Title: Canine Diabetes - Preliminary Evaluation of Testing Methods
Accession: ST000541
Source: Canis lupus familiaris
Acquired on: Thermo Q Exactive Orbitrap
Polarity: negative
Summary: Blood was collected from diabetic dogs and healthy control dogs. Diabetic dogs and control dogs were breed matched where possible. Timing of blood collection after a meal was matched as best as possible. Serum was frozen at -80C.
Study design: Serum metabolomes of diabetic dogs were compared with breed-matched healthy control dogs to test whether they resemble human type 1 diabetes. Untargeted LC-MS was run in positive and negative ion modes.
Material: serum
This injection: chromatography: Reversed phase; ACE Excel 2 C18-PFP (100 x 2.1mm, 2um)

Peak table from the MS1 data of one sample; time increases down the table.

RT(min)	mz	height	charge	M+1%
0.05	120.0316	6.6e5	-	-
0.05	145.0269	6.0e5	-	-
0.05	132.0316	5.6e5	-	-
0.05	121.0157	5.2e5	-	-
0.05	134.0110	5.2e5	-	-
0.05	120.0205	4.9e5	-	-
0.05	108.0204	4.2e5	-	-
0.05	151.0268	4.1e5	-	-
0.05	123.0314	3.9e5	-	-
0.05	126.0312	2.6e5	-	-
0.05	134.0361	2.5e5	-	-
0.05	124.0154	2.3e5	-	-
0.05	138.0422	1.4e5	-	-
0.05	145.0519	4.3e5	-	-
0.05	119.0364	3.3e5	-	-
0.05	110.0360	2.9e5	-	-
0.05	200.0437	2.6e5	-	-
0.05	188.0327	2.6e5	-	-
0.05	159.0425	2.5e5	-	-
0.05	165.0412	2.5e5	-	-
0.05	174.0534	2.2e5	-	-
0.05	134.0473	2.1e5	-	-
0.05	148.0266	2.0e5	-	-
0.05	94.0044	2.0e5	-	-
0.05	90.0094	1.9e5	-	-
0.05	83.0358	1.8e5	-	-
0.05	189.0530	1.5e5	-	-
0.05	202.0595	1.5e5	-	-
0.05	199.0486	1.4e5	-	-
0.05	80.9163	1.3e5	-	-
0.05	202.0484	1.3e5	-	-
0.05	227.0548	1.2e5	-	-
0.05	153.0530	1.2e5	-	-
0.05	194.0307	1.2e5	-	-
0.05	78.9183	1.1e5	-	-
0.05	187.0486	1.1e5	-	-
0.05	217.0591	1.1e5	-	-
0.05	187.0375	1.1e5	-	-
0.05	96.0200	1.1e5	-	-
0.05	189.0643	9.4e4	-	-
0.05	203.0322	9.3e4	-	-
0.05	212.0436	8.9e4	-	-
0.05	186.0534	8.8e4	-	-
0.05	190.0373	8.0e4	-	-
0.05	173.0580	7.9e4	-	-
0.05	168.0638	7.9e4	-	-
0.05	219.0260	7.9e4	-	-
0.06	165.9059	6.4e5	-	-
0.06	854.5921	5.4e5	1	52
0.06	123.9021	4.4e5	-	-
0.06	84.9507	4.2e5	-	-
0.06	830.5919	4.1e5	1	53
0.06	174.8871	3.2e5	-	-
0.06	125.9000	2.6e5	-	-
0.06	149.9945	2.6e5	-	-
0.06	880.6071	2.5e5	-	-
0.06	203.9371	1.6e5	-	-
0.06	82.0406	1.6e5	-	-
0.06	114.9898	1.5e5	-	-
0.06	804.5761	1.4e5	-	-
0.06	115.9208	6.7e5	-	-
0.06	114.9339	5.6e5	-	-
0.06	146.9234	4.3e5	-	-
0.06	394.8907	4.0e5	-	-
0.06	134.8948	3.9e5	-	-
0.06	109.9860	3.5e5	-	-
0.06	118.9270	3.3e5	-	-
0.06	163.8975	3.3e5	-	-
0.06	384.9354	3.0e5	-	-
0.06	119.9076	2.7e5	-	-
0.06	99.9255	2.3e5	-	-
0.06	194.9242	2.3e5	-	-
0.06	260.9163	1.8e5	-	-
0.06	252.9034	1.8e5	-	-
0.06	148.9188	1.8e5	-	-
0.06	216.8535	1.7e5	-	-
0.06	129.9759	1.6e5	-	-
0.06	328.9040	1.6e5	-	-
0.06	452.9230	1.5e5	-	-
0.06	462.8788	1.2e5	-	-
0.06	141.9238	1.0e5	-	-
0.07	242.9434	6.5e5	-	-
0.07	132.8680	6.1e5	-	-
0.07	134.8655	6.0e5	-	-
0.07	326.9033	6.0e5	-	-
0.07	102.9487	3.1e5	-	-
0.07	178.9778	3.0e5	-	-
0.07	188.9331	2.7e5	-	-
0.07	310.9312	2.7e5	-	-
0.07	128.9597	2.4e5	-	-
0.07	240.9110	2.2e5	-	-
0.07	308.8638	2.0e5	-	-
0.07	136.8630	2.0e5	-	-
0.07	189.9311	2.0e5	-	-
0.07	378.9185	1.6e5	-	-
0.07	121.0296	1.6e5	-	-
0.07	143.9238	1.5e5	-	-
0.07	320.8882	1.4e5	-	-
0.07	140.9862	1.2e5	-	-
0.07	139.8971	1.2e5	-	-
0.07	113.9808	1.2e5	-	-
0.07	177.8999	1.2e5	-	-
0.07	137.0242	1.1e5	-	-
0.07	336.8586	1.0e5	-	-
0.07	150.9829	9.9e4	-	-
0.07	255.9161	9.8e4	-	-
0.07	102.9331	9.6e4	-	-
0.07	133.9103	8.0e4	-	-
0.07	122.0362	6.1e5	-	-
0.07	109.0407	5.4e5	-	-
0.07	143.9390	5.3e5	-	-
0.07	125.0357	3.6e5	-	-
0.07	107.0250	3.4e5	-	-
0.07	111.0200	3.3e5	-	-
0.07	123.0201	2.2e5	-	-
0.07	140.0467	2.2e5	-	-
0.07	164.9570	2.2e5	-	-
0.07	148.0517	2.2e5	-	-
0.07	124.0277	2.1e5	-	-
0.07	164.0467	1.8e5	-	-
0.07	127.0514	1.5e5	-	-
0.07	95.0248	1.4e5	-	-
0.07	150.0309	1.4e5	-	-
0.07	119.0252	1.3e5	-	-
0.07	97.0404	9.6e4	-	-
0.07	154.9743	9.4e4	-	-
0.07	84.0087	2.9e5	-	-
0.07	114.0196	1.9e5	-	-
0.07	231.9314	1.7e5	-	-
0.07	98.0245	1.3e5	-	-
0.07	155.9915	1.2e5	-	-
0.07	96.9598	1.2e5	-	-
0.07	102.0195	1.1e5	-	-
0.07	157.0255	9.7e4	-	-
0.07	169.0255	8.7e4	-	-
0.07	139.0150	8.1e4	-	-
0.08	130.0146	4.2e5	-	-
0.08	188.9128	3.8e5	-	-
0.08	103.0034	3.3e5	-	-
0.08	199.9812	1.1e5	-	-
0.08	171.9105	1.0e5	-	-
0.08	344.8798	9.3e4	-	-
0.09	146.9466	1.9e5	-	-
0.09	178.8840	1.7e5	-	-
0.09	185.9131	1.2e5	1	22
0.10	164.8360	1.8e5	-	-
0.11	161.0456	2.1e5	-	-
0.11	207.0508	1.6e5	-	-
0.12	92.0250	4.5e5	-	-
0.12	199.8050	8.4e4	-	-
0.13	132.0302	2.2e5	-	-
0.14	92.0250	5.0e5	-	-
0.14	197.8079	1.6e5	-	-
0.14	195.8109	1.3e5	-	-
0.15	103.0146	1.6e5	-	-
0.15	100.9879	8.0e4	-	-
0.15	138.0309	1.4e5	-	-
0.15	72.9925	5.2e5	-	-
0.16	75.0082	1.3e5	-	-
0.18	100.9879	8.3e4	-	-
0.18	89.0753	1.1e5	-	-
0.19	88.9009	8.8e4	-	-
0.24	257.8190	8.6e4	-	-
0.26	89.0092	1.6e5	-	-
0.26	92.0066	1.4e5	-	-
0.26	89.0754	7.9e4	-	-
0.27	112.9990	2.6e5	-	-
0.27	100.9879	9.0e4	-	-
0.28	100.9879	8.3e4	-	-
0.30	92.0250	2.1e5	-	-
0.31	117.9863	1.5e5	-	-
0.32	196.9206	8.4e4	-	-
0.33	100.9879	8.8e4	-	-
0.37	92.0250	1.5e5	-	-
0.40	89.0095	1.8e5	-	-
0.43	118.9986	5.5e5	-	-
0.43	178.9834	2.0e5	-	-
0.43	87.0084	2.8e5	-	-
0.43	100.9879	1.0e5	-	-
0.44	148.9546	8.5e4	-	-
0.44	96.9693	4.4e5	-	-
0.44	133.0143	1.3e5	-	-
0.46	89.0097	1.7e5	-	-
0.52	89.0238	1.3e5	-	-
0.53	134.9939	1.6e5	-	-
0.53	100.9879	9.6e4	-	-
0.53	198.9363	1.7e5	-	-
0.53	186.9648	1.6e5	-	-
0.55	232.9744	1.4e5	-	-
0.55	222.9357	1.2e5	-	-
0.55	100.9879	9.1e4	-	-
0.56	322.8979	2.1e5	-	-
0.56	204.9795	1.1e5	-	-
0.56	232.9027	3.8e5	-	-
0.56	298.9166	2.7e5	-	-
0.56	314.9194	8.1e4	-	-
0.56	160.8420	6.0e5	1	3
0.57	197.8079	2.5e5	-	-
0.57	195.8109	1.9e5	-	-
0.57	199.8050	1.1e5	-	-
